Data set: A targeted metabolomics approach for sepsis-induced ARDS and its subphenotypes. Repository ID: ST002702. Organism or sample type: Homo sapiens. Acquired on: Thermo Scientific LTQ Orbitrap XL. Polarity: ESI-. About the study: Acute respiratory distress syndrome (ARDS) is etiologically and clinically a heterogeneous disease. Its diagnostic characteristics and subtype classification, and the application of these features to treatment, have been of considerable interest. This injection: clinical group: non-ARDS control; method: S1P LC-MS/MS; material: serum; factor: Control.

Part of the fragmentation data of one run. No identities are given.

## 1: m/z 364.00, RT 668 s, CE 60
         m/e        Abund
       92.93         0.89
       93.37         0.11
      102.96         0.74
      105.66         0.15
      115.25         0.11
      115.27         0.17
      115.28         0.11
      115.29         0.13
      145.89         0.17
      158.98         1.00
      159.98         0.13
      160.93         0.10
      226.97         0.14
      228.90         0.29
      297.15         0.11
      307.12         0.98
      349.17         0.62
      364.22         0.20

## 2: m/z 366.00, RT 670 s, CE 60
         m/e        Abund
       77.17         0.12
       92.93         0.76
       93.37         0.13
       94.93         0.46
      102.96         0.79
      104.95         0.19
      105.66         0.15
      115.25         0.13
      115.27         0.17
      115.29         0.13
      145.89         0.17
      160.98         0.12
      228.90         0.24
      230.90         0.13
      307.12         1.00
      349.17         0.58
      364.23         0.15
      366.24         0.15

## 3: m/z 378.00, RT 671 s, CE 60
         m/e        Abund
       66.05         0.04
       77.17         0.04
       93.37         0.05
      100.00         0.04
      102.96         0.08
      104.95         0.39
      105.67         0.05
      112.99         0.12
      115.28         0.05
      115.28         0.06
      115.28         0.05
      115.30         0.04
      145.90         0.07
      145.91         0.04
      172.94         0.06
      174.96         1.00
      242.94         0.04
      311.17         0.14

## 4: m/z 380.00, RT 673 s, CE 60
         m/e        Abund
       77.17         0.04
       77.18         0.04
      100.00         0.04
      105.66         0.03
      105.67         0.04
      105.67         0.05
      115.28         0.04
      115.28         0.05
      115.29         0.04
      145.89         0.04
      145.90         0.04
      145.90         0.04
      146.96         0.03
      174.96         1.00
      242.94         0.04
      244.96         0.23
      254.99         0.04
      311.17         0.11

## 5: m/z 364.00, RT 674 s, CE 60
         m/e        Abund
       77.16         0.11
       92.93         0.80
       93.38         0.11
      102.96         0.67
      105.66         0.15
      105.68         0.11
      115.27         0.17
      115.29         0.13
      145.89         0.17
      145.92         0.11
      158.98         0.91
      160.94         0.11
      226.97         0.14
      228.90         0.26
      297.15         0.12
      307.12         1.00
      349.17         0.59
      364.23         0.15

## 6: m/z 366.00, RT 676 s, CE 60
         m/e        Abund
       78.96         0.12
       92.93         0.86
       94.93         0.43
      102.96         0.83
      104.95         0.17
      105.66         0.13
      105.67         0.12
      115.27         0.13
      115.28         0.16
      145.90         0.16
      160.93         0.12
      160.98         0.12
      228.90         0.25
      230.90         0.14
      307.12         1.00
      349.17         0.63
      364.23         0.15
      366.24         0.13

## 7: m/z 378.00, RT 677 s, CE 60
         m/e        Abund
       77.16         0.07
       77.18         0.05
       93.36         0.05
       93.37         0.07
      101.31         0.05
      102.96         0.07
      104.95         0.44
      105.66         0.09
      112.99         0.12
      115.25         0.05
      115.27         0.11
      115.29         0.06
      145.86         0.05
      145.89         0.10
      172.94         0.06
      174.96         1.00
      311.17         0.14
      373.47         0.06

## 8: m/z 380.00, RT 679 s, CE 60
         m/e        Abund
       77.17         0.04
       77.18         0.04
       93.37         0.05
       93.39         0.03
      101.31         0.04
      101.32         0.03
      105.66         0.06
      115.25         0.04
      115.27         0.06
      115.29         0.05
      145.89         0.07
      145.92         0.04
      174.96         1.00
      175.96         0.03
      244.96         0.22
      311.17         0.13
      373.49         0.03
      378.24         0.03

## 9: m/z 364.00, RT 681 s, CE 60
         m/e        Abund
       92.93         0.81
       93.37         0.12
      102.96         0.57
      105.67         0.16
      115.28         0.17
      115.28         0.14
      145.90         0.17
      145.90         0.13
      158.98         0.96
      159.98         0.14
      160.93         0.14
      160.98         0.12
      226.97         0.15
      228.90         0.32
      297.15         0.15
      307.12         1.00
      349.17         0.61
      364.23         0.13

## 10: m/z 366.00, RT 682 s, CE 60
         m/e        Abund
       78.96         0.11
       92.93         0.70
       94.93         0.42
      102.96         0.67
      104.95         0.17
      105.66         0.10
      115.27         0.11
      115.27         0.10
      145.89         0.10
      145.89         0.10
      160.94         0.10
      228.90         0.24
      230.90         0.14
      307.12         1.00
      308.12         0.10
      349.17         0.55
      364.23         0.14
      366.24         0.14

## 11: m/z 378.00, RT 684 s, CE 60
         m/e        Abund
       66.05         0.04
       77.17         0.04
       93.37         0.04
      102.96         0.07
      104.95         0.39
      105.66         0.06
      112.99         0.11
      115.25         0.06
      115.27         0.06
      115.29         0.04
      145.86         0.05
      145.89         0.06
      146.96         0.04
      172.94         0.05
      174.96         1.00
      242.94         0.06
      311.17         0.11
      373.48         0.05

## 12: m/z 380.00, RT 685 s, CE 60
         m/e        Abund
       66.05         0.03
       77.16         0.04
       77.17         0.04
       93.37         0.04
       93.37         0.03
      105.66         0.04
      115.27         0.05
      115.28         0.04
      115.28         0.03
      145.89         0.04
      145.89         0.04
      145.89         0.03
      145.90         0.04
      174.96         1.00
      242.94         0.04
      244.96         0.21
      254.99         0.03
      311.17         0.12
